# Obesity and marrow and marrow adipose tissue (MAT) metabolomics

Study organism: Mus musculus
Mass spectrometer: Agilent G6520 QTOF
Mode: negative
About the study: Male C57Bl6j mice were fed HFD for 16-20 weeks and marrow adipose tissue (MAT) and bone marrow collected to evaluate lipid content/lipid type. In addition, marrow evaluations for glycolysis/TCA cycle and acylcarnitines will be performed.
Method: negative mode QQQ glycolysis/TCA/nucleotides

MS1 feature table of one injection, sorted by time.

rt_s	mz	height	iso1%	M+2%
1633	727.367	4.9e2	-	-
1633	558.323	4.3e2	-	-
1634	671.335	7.3e2	-	-
1634	253.017	4.6e2	-	-
1634	500.279	3.9e2	-	-
1635	345.093	6.3e2	-	-
1635	174.059	5.0e2	-	-
1635	639.321	4.8e2	-	-
1635	332.919	4.6e2	-	-
1635	460.231	4.2e2	-	-
1635	527.284	3.9e2	-	-
1635	388.136	3.8e2	-	-
1636	211.932	6.7e2	-	-
1636	390.254	5.8e2	-	-
1637	517.281	7.0e2	-	-
1637	531.304	6.8e2	-	-
1637	419.215	5.6e2	-	-
1637	486.262	5.3e2	-	-
1637	279.237	5.0e2	-	-
1637	605.347	4.8e2	-	-
1637	476.334	4.7e2	-	-
1637	546.317	4.4e2	-	-
1638	491.269	8.7e2	-	-
1638	279.234	7.8e2	-	-
1638	637.344	6.1e2	-	-
1638	697.353	5.4e2	-	-
1638	248.045	4.1e2	-	-
1638	543.298	4.0e2	-	-
1639	155.948	5.6e2	-	-
1639	208.071	4.2e2	-	-
1639	395.868	4.1e2	-	-
1640	130.088	5.9e2	-	-
1640	591.338	5.3e2	-	-
1640	314.909	5.0e2	-	-
1642	459.308	6.4e2	-	-
1642	681.361	5.2e2	-	-
1643	449.292	8.9e2	-	-
1643	134.894	7.1e2	-	-
1643	663.349	5.7e2	-	-
1643	253.022	4.3e2	-	-
1643	430.837	4.1e2	-	-
1643	444.863	3.9e2	-	-
1644	327.016	7.9e2	-	-
1644	294.890	7.8e2	-	-
1644	339.202	6.7e2	-	-
1644	332.143	5.4e2	-	-
1644	474.270	4.7e2	-	-
1645	339.032	8.8e2	-	-
1645	199.805	7.4e2	-	-
1645	581.363	5.4e2	-	-
1645	585.341	4.8e2	-	-
1645	255.824	4.0e2	-	-
1645	358.159	3.8e2	-	-
1646	119.030	7.3e2	-	-
1646	485.265	6.2e2	-	-
1646	269.248	5.5e2	-	-
1646	341.033	4.2e2	-	-
1646	171.138	3.9e2	-	-
1646	211.929	3.9e2	-	-
1647	516.294	6.0e2	-	-
1647	699.352	4.4e2	-	-
1647	471.256	3.9e2	-	-
1647	282.249	3.8e2	-	-
1647	683.340	3.8e2	-	-
1648	491.265	6.9e2	-	-
1648	499.281	6.4e2	-	-
1648	585.348	4.9e2	-	-
1648	253.015	4.5e2	-	-
1649	435.288	6.2e2	-	-
1649	445.249	5.4e2	-	-
1650	130.992	7.7e2	-	-
1650	475.289	5.3e2	-	-
1650	432.264	4.6e2	-	-
1650	494.968	4.0e2	-	-
1651	505.281	8.0e2	-	-
1651	486.262	5.7e2	-	-
1651	485.272	5.1e2	-	-
1651	275.109	4.9e2	-	-
1652	270.898	5.6e2	-	-
1652	544.304	4.1e2	-	-
1653	211.933	6.1e2	-	-
1653	531.311	5.7e2	-	-
1653	450.297	4.9e2	-	-
1653	235.923	4.4e2	-	-
1654	248.043	5.1e2	-	-
1654	419.275	4.3e2	-	-
1655	516.291	5.5e2	-	-
1655	527.276	3.9e2	-	-
1656	506.299	4.4e2	-	-
1656	348.877	4.1e2	-	-
1657	449.296	6.9e2	-	-
1657	297.152	6.3e2	-	-
1657	394.975	6.2e2	-	-
1657	474.252	4.3e2	-	-
1658	261.059	6.6e2	-	-
1658	253.221	5.4e2	-	-
1660	136.936	6.1e2	-	-
1660	233.061	5.1e2	-	-
1660	440.874	4.2e2	-	-
1661	418.229	7.3e2	-	-
1662	504.295	8.6e2	-	-
1662	335.905	7.8e2	-	-
1662	673.342	5.3e2	-	-
1662	464.274	5.3e2	-	-
1662	270.897	5.2e2	-	-
1663	491.271	8.8e2	-	-
1663	155.947	6.2e2	-	-
1663	419.221	5.9e2	-	-
1663	397.864	5.3e2	-	-
1664	532.311	6.5e2	-	-
1664	446.234	6.3e2	-	-
1664	260.918	4.3e2	-	-
1664	276.930	4.2e2	-	-
1664	329.090	4.2e2	-	-
1665	274.053	6.5e2	-	-
1665	313.909	5.9e2	-	-
1665	198.957	5.9e2	-	-
1665	534.809	5.5e2	-	-
1665	663.339	5.4e2	-	-
1665	445.250	4.2e2	-	-
1666	671.332	6.2e2	-	-
1666	516.282	5.1e2	-	-
1666	444.975	4.5e2	-	-
1667	345.089	7.4e2	-	-
1668	341.034	5.4e2	-	-
1668	444.866	4.2e2	-	-
1669	490.281	8.2e2	-	-
1669	330.976	8.0e2	-	-
1669	250.979	4.3e2	-	-
1670	502.267	6.0e2	-	-
1670	727.361	5.0e2	-	-
1670	419.214	5.0e2	-	-
1670	485.265	4.9e2	-	-
1670	119.031	4.9e2	-	-
1670	546.315	4.0e2	-	-
1671	330.980	7.8e2	-	-
1671	194.909	5.8e2	-	-
1671	332.915	4.4e2	-	-
1672	635.359	7.2e2	-	-
1672	486.259	4.6e2	-	-
1672	545.289	4.3e2	-	-
1673	430.976	7.3e2	-	-
1673	270.899	6.1e2	-	-
1673	475.276	5.2e2	-	-
1673	395.865	5.2e2	-	-
1673	208.072	4.7e2	-	-
1674	517.276	6.8e2	-	-
1674	477.264	5.9e2	-	-
1674	464.274	5.4e2	-	-
1674	282.254	5.2e2	-	-
1675	335.906	8.1e2	-	-
1675	257.928	7.3e2	-	-
1675	663.342	5.8e2	-	-
1675	348.874	5.8e2	-	-
1675	253.018	5.5e2	-	-
1675	480.971	4.7e2	-	-
1676	637.336	6.9e2	-	-
1676	272.889	4.8e2	-	-
1676	416.272	4.6e2	-	-
1676	440.872	4.4e2	-	-
1676	388.131	3.8e2	-	-
1677	475.280	5.5e2	-	-
1677	368.885	4.8e2	-	-
1678	474.844	7.1e2	-	-
1678	531.303	6.3e2	-	-
1678	532.317	5.4e2	-	-
1678	326.023	5.2e2	-	-
1678	155.949	4.1e2	-	-
1678	171.136	3.9e2	-	-
1678	422.227	3.7e2	-	-
1679	198.955	7.4e2	-	-
1679	418.235	5.0e2	-	-
1679	269.248	4.2e2	-	-
1679	339.204	4.2e2	-	-
1679	212.929	4.0e2	-	-
1680	371.870	6.3e2	-	-
1680	398.864	5.4e2	-	-
1681	136.938	5.6e2	-	-
1681	372.867	4.8e2	-	-
1681	309.102	4.2e2	-	-
1682	279.234	8.4e2	-	-
1682	486.254	7.6e2	-	-
1682	164.837	7.0e2	-	-
1682	259.923	6.0e2	-	-
1682	293.179	4.1e2	-	-
1683	517.284	7.2e2	-	-
1683	490.277	6.8e2	-	-
1683	253.022	6.3e2	-	-
1683	519.278	4.5e2	-	-
1683	471.253	3.7e2	-	-
1684	297.154	7.0e2	-	-
1684	397.866	6.8e2	-	-
1684	367.888	5.6e2	-	-
1684	395.870	5.1e2	-	-
1684	516.289	5.0e2	-	-
1684	485.263	4.8e2	-	-
1685	335.902	7.5e2	-	-
1685	260.920	3.8e2	-	-
1687	491.275	6.0e2	-	-
1687	430.836	5.3e2	-	-
